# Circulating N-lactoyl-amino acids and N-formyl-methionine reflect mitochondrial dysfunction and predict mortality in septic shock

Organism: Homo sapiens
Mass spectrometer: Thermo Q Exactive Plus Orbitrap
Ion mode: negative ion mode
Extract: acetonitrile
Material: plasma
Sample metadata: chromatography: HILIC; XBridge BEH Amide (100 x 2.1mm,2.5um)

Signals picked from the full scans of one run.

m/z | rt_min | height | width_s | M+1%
261.008 | 3.21 | 1.8e5 | 12 | -
342.734 | 3.21 | 1.5e5 | 11 | -
371.105 | 3.21 | 1.5e5 | 15 | -
245.139 | 3.21 | 1.5e5 | 12 | -
226.816 | 3.21 | 1.4e5 | 11 | -
271.041 | 3.21 | 1.4e5 | 13 | -
110.025 | 3.21 | 1.4e5 | 8 | -
386.715 | 3.21 | 1.2e5 | 11 | -
300.067 | 3.21 | 1.1e5 | 13 | -
224.819 | 3.21 | 1.1e5 | 11 | -
144.045 | 3.21 | 1.1e5 | 11 | -
309.101 | 3.21 | 1.1e5 | 13 | -
169.834 | 3.21 | 9.9e4 | 15 | -
281.115 | 3.21 | 9.8e4 | 8 | -
248.096 | 3.21 | 9.4e4 | 14 | -
281.020 | 3.21 | 9.1e4 | 5 | -
342.078 | 3.21 | 9.1e4 | 13 | -
136.028 | 3.21 | 9.1e4 | 6 | -
400.692 | 3.21 | 8.7e4 | 11 | -
402.689 | 3.21 | 7.7e4 | 11 | -
214.837 | 3.21 | 7.6e4 | 11 | -
531.273 | 3.21 | 7.2e4 | 14 | -
236.057 | 3.21 | 7.0e4 | 8 | -
373.102 | 3.21 | 6.5e4 | 15 | -
277.033 | 3.21 | 5.8e4 | 15 | -
112.896 | 3.21 | 5.7e4 | 15 | -
158.871 | 3.21 | 5.4e4 | 9 | -
199.007 | 3.21 | 5.0e4 | 12 | -
201.802 | 3.21 | 4.7e4 | 7 | -
617.218 | 3.21 | 4.6e4 | 7 | -
192.088 | 3.21 | 4.6e4 | 13 | -
503.223 | 3.21 | 4.5e4 | 9 | -
398.695 | 3.21 | 4.4e4 | 9 | -
160.868 | 3.21 | 4.1e4 | 8 | -
136.892 | 3.23 | 8.0e5 | 16 | -
270.798 | 3.23 | 6.3e5 | 11 | -
98.967 | 3.23 | 5.9e5 | 11 | -
108.902 | 3.23 | 5.2e5 | 15 | -
311.071 | 3.23 | 3.5e5 | 13 | -
135.895 | 3.23 | 3.3e5 | 15 | -
284.775 | 3.23 | 3.1e5 | 12 | -
328.757 | 3.23 | 2.8e5 | 11 | -
149.045 | 3.23 | 2.8e5 | 12 | -
484.283 | 3.23 | 2.2e5 | 11 | 30
161.009 | 3.23 | 1.9e5 | 18 | -
344.731 | 3.23 | 1.5e5 | 11 | -
182.028 | 3.23 | 1.5e5 | 13 | -
324.762 | 3.23 | 1.4e5 | 11 | -
132.900 | 3.23 | 1.4e5 | 16 | -
330.754 | 3.23 | 1.3e5 | 11 | -
137.892 | 3.23 | 1.3e5 | 12 | -
123.902 | 3.23 | 1.2e5 | 19 | -
291.112 | 3.23 | 1.2e5 | 11 | -
348.087 | 3.23 | 1.1e5 | 16 | -
167.837 | 3.23 | 1.1e5 | 14 | -
398.104 | 3.23 | 1.1e5 | 13 | -
239.218 | 3.23 | 9.1e4 | 10 | -
145.014 | 3.23 | 8.9e4 | 14 | -
257.043 | 3.23 | 7.6e4 | 13 | -
327.067 | 3.23 | 7.5e4 | 12 | -
87.020 | 3.23 | 6.9e4 | 14 | -
302.065 | 3.23 | 6.9e4 | 10 | -
293.073 | 3.23 | 6.6e4 | 9 | -
269.176 | 3.23 | 6.5e4 | 15 | -
361.151 | 3.23 | 6.3e4 | 12 | -
293.109 | 3.23 | 5.9e4 | 8 | -
346.728 | 3.23 | 5.7e4 | 8 | -
502.633 | 3.23 | 5.5e4 | 6 | -
122.036 | 3.23 | 5.3e4 | 12 | -
170.855 | 3.23 | 4.9e4 | 6 | -
368.155 | 3.23 | 4.8e4 | 5 | -
245.026 | 3.23 | 3.7e4 | 6 | -
221.030 | 3.25 | 8.0e5 | 12 | 9
162.839 | 3.25 | 7.4e5 | 28 | -
210.842 | 3.25 | 5.9e5 | 12 | -
266.804 | 3.25 | 5.2e5 | 11 | -
193.062 | 3.25 | 5.2e5 | 12 | 11
113.049 | 3.25 | 4.3e5 | 10 | -
326.760 | 3.25 | 3.5e5 | 11 | -
212.839 | 3.25 | 3.2e5 | 11 | -
188.093 | 3.25 | 2.8e5 | 14 | -
257.078 | 3.25 | 2.6e5 | 9 | -
170.997 | 3.25 | 2.6e5 | 11 | -
219.037 | 3.25 | 2.4e5 | 12 | -
286.772 | 3.25 | 2.1e5 | 12 | -
199.805 | 3.25 | 2.0e5 | 19 | -
275.036 | 3.25 | 1.9e5 | 13 | -
167.108 | 3.25 | 1.8e5 | 14 | -
272.795 | 3.25 | 1.7e5 | 11 | -
197.032 | 3.25 | 1.6e5 | 10 | -
179.048 | 3.25 | 1.5e5 | 9 | -
211.061 | 3.25 | 1.5e5 | 12 | -
291.075 | 3.25 | 1.5e5 | 9 | -
211.098 | 3.25 | 1.3e5 | 13 | -
168.858 | 3.25 | 1.3e5 | 12 | -
301.051 | 3.25 | 1.1e5 | 14 | -
250.093 | 3.25 | 9.4e4 | 8 | -
288.769 | 3.25 | 9.2e4 | 12 | -
273.057 | 3.25 | 8.1e4 | 12 | -
173.057 | 3.25 | 8.0e4 | 12 | -
283.192 | 3.25 | 7.7e4 | 12 | -
77.040 | 3.25 | 7.7e4 | 7 | -
228.814 | 3.25 | 7.5e4 | 12 | -
444.674 | 3.25 | 7.5e4 | 9 | -
243.076 | 3.25 | 7.5e4 | 9 | -
388.712 | 3.25 | 7.1e4 | 11 | -
90.010 | 3.25 | 6.9e4 | 59 | -
107.050 | 3.25 | 6.8e4 | 28 | -
239.040 | 3.25 | 6.5e4 | 9 | -
173.039 | 3.25 | 6.0e4 | 8 | -
303.049 | 3.25 | 5.9e4 | 10 | -
458.651 | 3.25 | 5.6e4 | 10 | -
346.118 | 3.25 | 5.0e4 | 13 | -
488.193 | 3.25 | 4.8e4 | 8 | -
239.069 | 3.25 | 4.7e4 | 9 | -
160.842 | 3.27 | 7.0e5 | 29 | -
261.087 | 3.27 | 3.4e5 | 7 | -
182.032 | 3.27 | 1.3e5 | 15 | -
329.152 | 3.27 | 1.2e5 | 13 | -
258.992 | 3.27 | 9.6e4 | 15 | -
225.065 | 3.27 | 9.2e4 | 7 | -
181.059 | 3.27 | 8.5e4 | 11 | -
151.022 | 3.27 | 8.0e4 | 8 | -
410.058 | 3.27 | 8.0e4 | 10 | -
297.064 | 3.27 | 7.1e4 | 5 | -
134.865 | 3.27 | 6.9e4 | 48 | -
460.648 | 3.27 | 6.9e4 | 9 | -
262.060 | 3.27 | 6.6e4 | 13 | -
92.925 | 3.27 | 6.5e4 | 19 | -
300.749 | 3.27 | 6.1e4 | 8 | -
112.955 | 3.27 | 5.9e4 | 15 | -
202.960 | 3.27 | 5.8e4 | 13 | -
271.192 | 3.27 | 5.7e4 | 9 | -
257.176 | 3.27 | 5.3e4 | 8 | -
382.721 | 3.27 | 5.0e4 | 8 | -
303.067 | 3.27 | 4.3e4 | 10 | -
273.038 | 3.27 | 4.2e4 | 14 | -
94.030 | 3.27 | 3.4e4 | 41 | -
164.839 | 3.29 | 4.2e5 | 16 | -
334.118 | 3.29 | 4.1e5 | 9 | 19
110.899 | 3.29 | 4.1e5 | 15 | -
220.971 | 3.29 | 3.7e5 | 16 | -
217.027 | 3.29 | 3.4e5 | 10 | -
71.014 | 3.29 | 3.2e5 | 14 | -
158.939 | 3.29 | 2.0e5 | 17 | -
149.025 | 3.29 | 1.8e5 | 8 | -
175.001 | 3.29 | 1.4e5 | 10 | -
255.087 | 3.29 | 1.4e5 | 13 | -
207.087 | 3.29 | 1.4e5 | 10 | -
292.071 | 3.29 | 1.3e5 | 10 | -
231.028 | 3.29 | 1.3e5 | 14 | -
184.005 | 3.29 | 1.0e5 | 7 | -
175.025 | 3.29 | 9.7e4 | 16 | -
262.014 | 3.29 | 9.2e4 | 8 | -
442.677 | 3.29 | 7.1e4 | 11 | -
518.607 | 3.29 | 7.1e4 | 9 | -
178.036 | 3.29 | 6.9e4 | 15 | -
313.120 | 3.29 | 6.5e4 | 17 | -
240.028 | 3.29 | 6.4e4 | 8 | -
175.098 | 3.29 | 6.0e4 | 9 | -
273.008 | 3.29 | 5.5e4 | 7 | -
241.030 | 3.29 | 5.2e4 | 13 | -
836.674 | 3.29 | 5.1e4 | 7 | -
442.142 | 3.29 | 4.7e4 | 13 | -
134.037 | 3.29 | 4.5e4 | 15 | -
233.025 | 3.29 | 4.2e4 | 6 | -
173.046 | 3.29 | 3.5e4 | 8 | -
495.296 | 3.31 | 3.4e5 | 21 | 30
315.042 | 3.31 | 3.0e5 | 18 | 17
158.003 | 3.31 | 3.0e5 | 13 | -
509.276 | 3.31 | 2.9e5 | 21 | 35
151.113 | 3.31 | 2.6e5 | 11 | -
197.046 | 3.31 | 2.4e5 | 13 | -
163.040 | 3.31 | 2.4e5 | 12 | -
135.045 | 3.31 | 2.3e5 | 14 | -
166.835 | 3.31 | 1.8e5 | 15 | -
257.151 | 3.31 | 1.7e5 | 13 | -
222.968 | 3.31 | 1.7e5 | 15 | -
466.253 | 3.31 | 1.5e5 | 15 | -
172.098 | 3.31 | 1.4e5 | 12 | -
528.264 | 3.31 | 1.3e5 | 12 | -
277.090 | 3.31 | 1.3e5 | 9 | -
447.093 | 3.31 | 1.2e5 | 12 | -
279.099 | 3.31 | 1.2e5 | 12 | -
219.024 | 3.31 | 1.1e5 | 12 | -
95.953 | 3.31 | 9.8e4 | 14 | -
222.077 | 3.31 | 9.5e4 | 14 | -
297.098 | 3.31 | 9.4e4 | 14 | -
464.054 | 3.31 | 8.1e4 | 9 | -
250.982 | 3.31 | 7.7e4 | 14 | -
200.986 | 3.31 | 7.6e4 | 16 | -
317.070 | 3.31 | 7.3e4 | 7 | -
220.061 | 3.31 | 7.3e4 | 13 | -
186.077 | 3.31 | 7.2e4 | 13 | -
526.248 | 3.31 | 7.1e4 | 7 | -
209.934 | 3.31 | 6.8e4 | 20 | -
506.064 | 3.31 | 6.7e4 | 15 | -
186.002 | 3.31 | 6.7e4 | 7 | -
244.138 | 3.31 | 6.3e4 | 9 | -
374.082 | 3.31 | 6.3e4 | 15 | -
135.971 | 3.31 | 6.1e4 | 19 | -
349.035 | 3.31 | 5.9e4 | 5 | -
291.083 | 3.31 | 5.0e4 | 13 | -
275.982 | 3.31 | 4.9e4 | 16 | -
164.058 | 3.33 | 7.6e5 | 9 | 7
162.842 | 3.33 | 4.2e5 | 18 | -
470.087 | 3.33 | 3.5e5 | 24 | 21
200.035 | 3.33 | 2.3e5 | 7 | -
246.044 | 3.33 | 1.3e5 | 15 | -
202.032 | 3.33 | 9.1e4 | 7 | -
168.832 | 3.33 | 8.6e4 | 15 | -
277.096 | 3.33 | 7.4e4 | 18 | -
249.088 | 3.33 | 6.0e4 | 13 | -
311.912 | 3.33 | 5.3e4 | 17 | -
159.845 | 3.33 | 5.2e4 | 18 | -
208.935 | 3.35 | 7.1e5 | 15 | -
330.919 | 3.35 | 5.9e5 | 14 | 22
252.942 | 3.35 | 4.1e5 | 28 | -
210.932 | 3.35 | 2.8e5 | 15 | -
276.978 | 3.35 | 2.7e5 | 12 | 19
312.909 | 3.35 | 2.5e5 | 19 | 25
254.939 | 3.35 | 2.0e5 | 25 | -
132.868 | 3.35 | 1.5e5 | 45 | -
347.038 | 3.35 | 1.4e5 | 9 | -
214.997 | 3.35 | 1.2e5 | 15 | -
161.842 | 3.35 | 6.3e4 | 20 | -
280.938 | 3.35 | 5.1e4 | 13 | -
236.928 | 3.35 | 5.0e4 | 21 | -
216.993 | 3.35 | 4.8e4 | 10 | -
238.109 | 3.35 | 3.6e4 | 12 | -
171.139 | 3.35 | 3.2e4 | 18 | -
346.092 | 3.37 | 2.0e5 | 8 | -
310.116 | 3.37 | 1.6e5 | 8 | -
329.923 | 3.37 | 1.1e5 | 17 | -
367.055 | 3.37 | 6.6e4 | 8 | -
836.008 | 3.37 | 6.5e4 | 11 | -
249.034 | 3.37 | 5.1e4 | 6 | -
286.912 | 3.37 | 3.8e4 | 20 | -
258.921 | 3.39 | 2.7e5 | 24 | -
282.052 | 3.39 | 6.3e4 | 10 | -
77.016 | 3.39 | 4.4e4 | 6 | -
300.968 | 3.39 | 3.8e4 | 15 | -
222.991 | 3.39 | 3.3e4 | 25 | -
245.078 | 3.41 | 5.0e5 | 8 | 10
276.932 | 3.41 | 1.1e5 | 25 | -
385.028 | 3.41 | 8.8e4 | 7 | -
253.019 | 3.41 | 7.2e4 | 17 | -
172.958 | 3.41 | 7.0e4 | 33 | -
257.925 | 3.41 | 6.8e4 | 23 | -
323.054 | 3.41 | 6.3e4 | 7 | -
276.055 | 3.41 | 3.5e4 | 8 | -
434.893 | 3.41 | 3.4e4 | 13 | -
185.022 | 3.43 | 2.3e5 | 13 | -
305.099 | 3.43 | 7.0e4 | 8 | -
232.925 | 3.43 | 5.4e4 | 20 | -
114.031 | 3.45 | 1.9e5 | 9 | -
193.013 | 3.45 | 1.5e5 | 9 | -
137.036 | 3.45 | 1.5e5 | 12 | -
97.005 | 3.45 | 1.2e5 | 9 | -
187.019 | 3.45 | 7.6e4 | 12 | -
195.011 | 3.45 | 5.0e4 | 9 | -
162.042 | 3.45 | 3.9e4 | 11 | -
158.034 | 3.45 | 3.3e4 | 6 | -
293.055 | 3.47 | 1.7e5 | 9 | 13
257.078 | 3.47 | 1.2e5 | 10 | -
248.023 | 3.47 | 4.1e4 | 11 | -
296.100 | 3.47 | 3.0e4 | 12 | -
259.921 | 3.49 | 5.2e4 | 21 | -
92.931 | 3.49 | 3.0e4 | 14 | -
151.040 | 3.51 | 1.6e5 | 30 | -
619.289 | 3.53 | 2.6e5 | 6 | 32
77.016 | 3.53 | 1.7e5 | 6 | -
356.175 | 3.53 | 1.3e5 | 5 | -
599.321 | 3.53 | 5.1e4 | 6 | -
477.104 | 3.53 | 3.1e4 | 7 | -
215.015 | 3.55 | 4.6e5 | 9 | 10
597.306 | 3.55 | 5.8e4 | 4 | -
332.077 | 3.55 | 4.3e4 | 15 | -
262.620 | 3.57 | 2.1e5 | 9 | -
595.289 | 3.57 | 1.5e5 | 5 | -
526.248 | 3.57 | 1.2e5 | 7 | -
309.102 | 3.57 | 1.1e5 | 6 | -
200.951 | 3.57 | 6.0e4 | 27 | -
278.055 | 3.57 | 3.7e4 | 6 | -
118.059 | 3.59 | 5.3e4 | 22 | -
180.053 | 3.61 | 3.7e5 | 9 | -
183.052 | 3.61 | 2.8e5 | 10 | -
199.954 | 3.61 | 9.4e4 | 30 | -
479.229 | 3.61 | 7.4e4 | 5 | -
185.118 | 3.61 | 2.9e4 | 18 | -
243.135 | 3.63 | 8.2e5 | 5 | 12
293.066 | 3.63 | 2.2e5 | 7 | -
193.979 | 3.63 | 2.2e5 | 28 | -
467.265 | 3.63 | 1.8e5 | 5 | -
156.067 | 3.63 | 8.4e4 | 22 | -
267.035 | 3.63 | 7.0e4 | 16 | -
295.063 | 3.63 | 6.7e4 | 7 | -
253.218 | 3.63 | 6.5e4 | 18 | -
138.988 | 3.63 | 4.4e4 | 16 | -
528.264 | 3.65 | 7.4e5 | 5 | 27
144.970 | 3.65 | 1.7e5 | 29 | -
252.088 | 3.65 | 1.7e5 | 6 | -
350.088 | 3.65 | 1.4e5 | 5 | -
197.973 | 3.65 | 1.4e5 | 26 | -
277.096 | 3.65 | 1.1e5 | 12 | -
462.177 | 3.65 | 8.7e4 | 6 | -
217.062 | 3.65 | 4.7e4 | 17 | -
945.010 | 3.65 | 3.8e4 | 20 | 74
271.228 | 3.65 | 3.5e4 | 9 | -
139.985 | 3.67 | 3.0e5 | 10 | -
197.958 | 3.67 | 2.0e5 | 26 | -
167.035 | 3.67 | 9.7e4 | 12 | -
280.236 | 3.67 | 6.4e4 | 13 | -
91.967 | 3.67 | 6.2e4 | 20 | -
423.115 | 3.67 | 4.6e4 | 5 | -
264.101 | 3.69 | 8.1e5 | 7 | -
142.973 | 3.69 | 5.2e5 | 26 | -
140.976 | 3.69 | 5.2e5 | 27 | -
127.051 | 3.69 | 4.7e5 | 5 | -
87.973 | 3.69 | 4.4e5 | 27 | -
89.970 | 3.69 | 2.7e5 | 27 | -
302.114 | 3.69 | 2.7e5 | 7 | -
447.093 | 3.69 | 2.1e5 | 5 | -
252.045 | 3.69 | 1.9e5 | 16 | -
164.836 | 3.69 | 1.6e5 | 7 | -
288.779 | 3.69 | 1.5e5 | 17 | -
123.949 | 3.69 | 1.4e5 | 27 | -
258.992 | 3.69 | 1.4e5 | 6 | -
134.013 | 3.69 | 1.0e5 | 10 | -
108.920 | 3.69 | 1.0e5 | 26 | -
106.923 | 3.69 | 8.8e4 | 29 | -
98.036 | 3.69 | 8.1e4 | 11 | -
429.241 | 3.69 | 7.6e4 | 6 | -
329.483 | 3.69 | 6.8e4 | 26 | -
330.481 | 3.69 | 6.7e4 | 16 | -
126.056 | 3.69 | 5.9e4 | 12 | -
328.484 | 3.69 | 5.9e4 | 11 | -
611.380 | 3.69 | 5.7e4 | 5 | -
354.986 | 3.69 | 5.5e4 | 8 | -
138.056 | 3.69 | 5.2e4 | 10 | -
301.983 | 3.69 | 5.2e4 | 11 | -
693.336 | 3.69 | 5.1e4 | 7 | -
140.035 | 3.69 | 5.0e4 | 14 | -
497.659 | 3.69 | 4.7e4 | 17 | -
303.980 | 3.69 | 4.5e4 | 10 | -
355.984 | 3.69 | 4.4e4 | 8 | -
261.052 | 3.69 | 4.3e4 | 5 | -
319.241 | 3.69 | 4.2e4 | 6 | -
110.917 | 3.69 | 4.1e4 | 8 | -
498.325 | 3.69 | 4.1e4 | 15 | -
136.010 | 3.69 | 4.0e4 | 5 | -
164.035 | 3.69 | 4.0e4 | 10 | -
110.985 | 3.69 | 3.2e4 | 6 | -
112.986 | 3.71 | 8.1e5 | 12 | -
166.018 | 3.71 | 6.5e5 | 6 | -
112.999 | 3.71 | 5.7e5 | 11 | 12
178.051 | 3.71 | 5.1e5 | 12 | -
105.019 | 3.71 | 4.0e5 | 10 | -
119.045 | 3.71 | 3.7e5 | 12 | -
196.029 | 3.71 | 3.4e5 | 6 | -
159.066 | 3.71 | 3.2e5 | 10 | -
187.098 | 3.71 | 3.0e5 | 11 | -
195.976 | 3.71 | 2.8e5 | 28 | -
108.030 | 3.71 | 2.4e5 | 10 | -
211.061 | 3.71 | 1.5e5 | 12 | -
138.002 | 3.71 | 1.5e5 | 6 | -
125.946 | 3.71 | 1.3e5 | 27 | -
123.048 | 3.71 | 1.2e5 | 13 | -
319.059 | 3.71 | 1.2e5 | 5 | -
121.033 | 3.71 | 1.2e5 | 7 | -
201.113 | 3.71 | 1.1e5 | 12 | -
114.056 | 3.71 | 9.9e4 | 13 | -
838.005 | 3.71 | 8.4e4 | 27 | -
291.210 | 3.71 | 8.1e4 | 8 | -
171.066 | 3.71 | 7.8e4 | 17 | -
99.926 | 3.71 | 7.7e4 | 30 | -
290.776 | 3.71 | 6.7e4 | 10 | -
694.667 | 3.71 | 6.3e4 | 6 | -
303.233 | 3.71 | 6.0e4 | 14 | -
138.020 | 3.71 | 5.9e4 | 22 | -
192.067 | 3.71 | 5.1e4 | 8 | -
133.061 | 3.71 | 5.0e4 | 12 | -
197.022 | 3.71 | 4.3e4 | 12 | -
142.051 | 3.73 | 8.1e5 | 13 | 9
88.004 | 3.73 | 7.8e5 | 11 | -
214.077 | 3.73 | 7.8e5 | 4 | -
105.053 | 3.73 | 7.7e5 | 5 | -
357.083 | 3.73 | 6.9e5 | 5 | -
151.026 | 3.73 | 6.7e5 | 10 | -
131.035 | 3.73 | 6.6e5 | 11 | -
261.008 | 3.73 | 6.6e5 | 6 | -
129.056 | 3.73 | 6.1e5 | 23 | 7
167.046 | 3.73 | 6.1e5 | 7 | -
94.981 | 3.73 | 6.0e5 | 5 | -
167.108 | 3.73 | 5.6e5 | 5 | -
158.082 | 3.73 | 5.4e5 | 6 | -
79.957 | 3.73 | 5.4e5 | 5 | -
224.057 | 3.73 | 5.3e5 | 4 | -
144.067 | 3.73 | 5.2e5 | 7 | 10
196.048 | 3.73 | 4.6e5 | 7 | -
